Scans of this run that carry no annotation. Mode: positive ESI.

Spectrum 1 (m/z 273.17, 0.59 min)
90.9767 (100), 143.0314 (1), 164.9209 (3), 204.9571 (12), 255.0945 (3), 273.1669 (54)

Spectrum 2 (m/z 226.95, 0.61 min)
83.0492 (4), 83.0858 (3), 98.9842 (4), 100.1121 (100), 111.0443 (3), 112.9999 (11), 152.9949 (3), 181.1226 (2), 209.1376 (3), 209.1650 (37)

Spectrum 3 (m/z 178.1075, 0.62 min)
84.0444 (14), 86.0601 (9), 98.0600 (24), 99.0441 (6), 100.0757 (9), 102.0550 (13), 118.0863 (52), 142.0863 (11), 160.0969 (62), 178.1075 (100)

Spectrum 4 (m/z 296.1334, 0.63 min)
98.0600 (6), 116.0706 (31), 130.0865 (10), 134.0812 (8), 146.0812 (6), 242.1027 (7), 246.0980 (6), 260.1125 (20), 278.1230 (76), 296.1327 (100)

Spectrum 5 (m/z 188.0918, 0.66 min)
83.0493 (36), 84.0445 (58), 85.0285 (22), 110.0601 (24), 111.0441 (67), 126.0550 (38), 128.0706 (100), 146.0812 (14), 170.0812 (42), 188.0921 (20)

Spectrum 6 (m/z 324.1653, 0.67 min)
87.0442 (18), 88.0758 (24), 98.0601 (24), 121.0284 (20), 130.0863 (47), 144.1021 (26), 160.0970 (49), 181.0500 (17), 288.1442 (19), 306.1543 (100)

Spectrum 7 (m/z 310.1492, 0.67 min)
87.0442 (18), 98.0600 (14), 116.0706 (24), 130.0863 (56), 131.0706 (11), 146.0813 (11), 260.1128 (15), 274.1284 (27), 278.1232 (14), 292.1387 (100)

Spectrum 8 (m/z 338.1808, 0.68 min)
88.0758 (56), 98.0601 (45), 112.0756 (32), 118.0862 (48), 126.0550 (33), 144.1019 (40), 160.0969 (100), 174.1125 (93), 302.1231 (33), 320.1697 (75)

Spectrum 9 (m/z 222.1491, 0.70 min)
84.0445 (2), 98.0601 (3), 107.0855 (9), 116.0706 (12), 126.0550 (4), 138.0549 (5), 144.0656 (3), 186.0766 (2), 204.0861 (2), 222.1490 (100)

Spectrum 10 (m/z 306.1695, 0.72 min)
87.0441 (1), 88.0757 (1), 96.0808 (1), 129.0181 (1), 130.0863 (3), 206.1178 (1), 246.1494 (1), 262.1801 (3), 289.1176 (1), 306.1696 (100)

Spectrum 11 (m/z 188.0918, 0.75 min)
83.0492 (32), 84.0445 (74), 85.0285 (20), 110.0601 (17), 111.0441 (64), 126.0549 (52), 128.0706 (100), 146.0811 (11), 170.0812 (47), 188.0923 (19)

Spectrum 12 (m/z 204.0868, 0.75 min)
84.0445 (28), 96.0443 (14), 97.0284 (8), 98.0600 (14), 126.0550 (56), 138.0550 (100), 144.0656 (48), 168.0656 (15), 186.0763 (10), 204.0862 (7)

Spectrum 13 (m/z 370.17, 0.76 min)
83.0493 (100), 85.0286 (76), 87.0442 (52), 99.0449 (50), 101.0600 (71), 113.0602 (49), 126.0545 (49), 145.0857 (89), 170.8307 (44), 288.9369 (46)

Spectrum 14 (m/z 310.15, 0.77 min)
87.0442 (38), 88.0760 (16), 98.0601 (20), 113.0597 (17), 116.0704 (17), 130.0865 (62), 131.0705 (21), 146.0813 (17), 260.1118 (17), 292.1382 (100)

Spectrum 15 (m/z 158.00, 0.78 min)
78.9972 (10), 84.9598 (1), 97.0076 (43), 106.9919 (50), 125.0025 (100), 130.0080 (1), 148.0185 (1), 158.0031 (3)

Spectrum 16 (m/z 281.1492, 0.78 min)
126.0550 (15), 138.0551 (13), 168.0656 (8), 186.0761 (7), 200.0914 (5), 204.0865 (5), 218.1022 (14), 245.1283 (26), 263.1388 (21), 281.1494 (100)

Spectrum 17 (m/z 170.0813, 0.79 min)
82.0653 (16), 83.0493 (45), 84.0445 (36), 86.0602 (11), 98.0601 (9), 110.0601 (26), 111.0441 (73), 128.0706 (100), 146.9933 (11), 170.0816 (11)

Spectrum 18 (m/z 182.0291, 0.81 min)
80.9452 (3), 87.0441 (2), 116.9662 (16), 130.9819 (16), 131.9531 (2), 144.9975 (13), 154.9816 (2), 156.9975 (8), 159.0132 (100), 175.0076 (1)

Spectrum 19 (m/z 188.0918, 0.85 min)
82.0653 (11), 83.0493 (30), 84.0445 (38), 85.0285 (17), 110.0601 (17), 111.0441 (66), 126.0550 (30), 128.0706 (100), 152.0706 (10), 170.0812 (44)

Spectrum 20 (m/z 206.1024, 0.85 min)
83.0492 (21), 84.0445 (23), 85.0285 (15), 110.0601 (15), 111.0441 (57), 126.0550 (33), 128.0706 (94), 146.0811 (11), 170.0812 (100), 188.0918 (22)

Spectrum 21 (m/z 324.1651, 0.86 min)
88.0757 (12), 98.0601 (13), 112.0505 (22), 121.0284 (19), 130.0863 (24), 144.1020 (16), 160.0969 (30), 181.0495 (15), 306.1538 (55), 324.1652 (100)

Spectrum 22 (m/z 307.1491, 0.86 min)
85.0286 (9), 134.0601 (11), 135.0443 (8), 152.0708 (12), 187.1076 (8), 193.0976 (8), 253.1183 (17), 271.1287 (60), 289.1392 (64), 307.1503 (100)

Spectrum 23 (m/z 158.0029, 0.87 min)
78.9972 (10), 97.0076 (42), 98.0601 (3), 106.9920 (49), 116.0707 (2), 123.1168 (1), 125.0026 (100), 140.0710 (2), 148.0188 (1), 158.0028 (2)

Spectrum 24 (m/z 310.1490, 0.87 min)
87.0441 (14), 98.0602 (10), 116.0706 (23), 130.0863 (43), 131.0704 (10), 146.0812 (14), 260.1130 (11), 274.1281 (26), 292.1386 (100), 310.1486 (93)

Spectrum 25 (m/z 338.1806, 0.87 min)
88.0757 (18), 98.0600 (25), 118.0862 (19), 132.1020 (11), 142.0864 (19), 160.0970 (37), 174.1126 (52), 192.1230 (12), 320.1706 (15), 338.1818 (100)

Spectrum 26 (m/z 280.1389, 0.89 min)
83.0494 (14), 111.0445 (23), 126.0555 (22), 128.0709 (15), 134.0602 (13), 169.0497 (13), 212.0925 (14), 226.1077 (16), 244.1182 (40), 262.1283 (100)

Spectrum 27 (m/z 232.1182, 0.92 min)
83.0494 (40), 84.0445 (70), 85.0285 (59), 98.0601 (39), 111.0440 (49), 126.0550 (100), 128.0708 (56), 140.0705 (47), 214.1068 (53), 232.1169 (77)

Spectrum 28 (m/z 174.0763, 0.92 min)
84.0446 (72), 96.0444 (11), 97.0286 (11), 114.0551 (34), 126.0551 (100), 128.0707 (20), 132.0657 (24), 142.0502 (7), 156.0656 (17), 174.0764 (12)

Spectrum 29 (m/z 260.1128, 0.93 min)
84.0446 (16), 88.0758 (100), 98.0600 (3), 125.0236 (7), 139.0755 (4), 153.0183 (12), 165.0552 (7), 201.1135 (9), 210.0758 (5), 242.1023 (33)

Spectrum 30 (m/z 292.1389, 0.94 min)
87.0441 (33), 88.0758 (34), 98.0602 (45), 116.0710 (56), 126.0550 (56), 130.0863 (100), 148.0970 (50), 224.0923 (34), 274.1245 (32), 274.1455 (47)

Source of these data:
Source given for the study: environmental samples
Mass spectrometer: Q Exactive
Preparation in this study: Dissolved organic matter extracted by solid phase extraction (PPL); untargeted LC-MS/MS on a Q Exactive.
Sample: material: coral reef dissolved organic matter (PPL extract); extract: solid phase extraction PPL; setting: coral reef incubation experiment
Study: Coral reef DOM - REACTOME Hawaii 2017
Repository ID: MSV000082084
